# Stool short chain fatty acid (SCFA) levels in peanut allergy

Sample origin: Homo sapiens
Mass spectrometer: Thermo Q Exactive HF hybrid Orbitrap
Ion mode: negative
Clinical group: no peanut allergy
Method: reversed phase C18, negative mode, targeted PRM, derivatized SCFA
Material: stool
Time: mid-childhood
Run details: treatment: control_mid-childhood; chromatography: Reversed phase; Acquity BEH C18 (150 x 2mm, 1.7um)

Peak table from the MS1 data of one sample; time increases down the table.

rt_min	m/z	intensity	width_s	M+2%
4.54	354.8359	5.8e3	3	-
4.54	155.0343	5.6e3	2	-
4.54	204.9666	1.8e4	26	-
4.54	293.0617	1.6e4	4	-
4.54	187.9341	6.1e3	3	-
4.55	199.8993	1.9e4	3	-
4.55	323.9389	7.3e3	6	-
4.55	155.8735	6.7e3	9	-
4.55	442.8949	6.5e3	3	-
4.55	353.8577	9.7e3	4	-
4.55	181.9467	6.8e3	2	-
4.55	240.9031	6.0e3	9	-
4.56	377.8677	6.0e3	2	-
4.56	158.0145	9.2e3	57	-
4.56	228.9942	7.4e3	25	-
4.56	240.9249	7.1e3	4	-
4.56	341.9063	6.3e3	10	-
4.56	484.8351	5.5e3	3	-
4.57	181.0156	9.4e3	4	-
4.57	250.8844	6.5e3	6	-
4.57	264.9290	5.7e3	3	-
4.58	168.9055	7.5e3	2	-
4.58	363.8766	7.1e3	4	-
4.58	324.9431	6.5e3	8	-
4.58	353.8568	9.7e3	3	-
4.58	464.8795	8.8e3	9	-
4.58	151.0118	8.3e3	48	-
4.58	401.9265	7.5e3	10	-
4.59	215.9265	8.0e3	13	-
4.59	306.8595	6.8e3	15	-
4.59	208.0726	6.6e3	3	-
4.59	392.7815	6.3e3	2	-
4.59	180.8125	1.2e4	8	-
4.59	400.9101	8.0e3	1	-
4.59	171.9405	5.9e3	3	-
4.59	337.8946	5.2e3	2	-
4.60	162.8385	1.8e4	45	-
4.60	363.8892	7.6e3	3	-
4.60	353.8573	8.9e3	3	-
4.60	248.9098	8.2e3	9	-
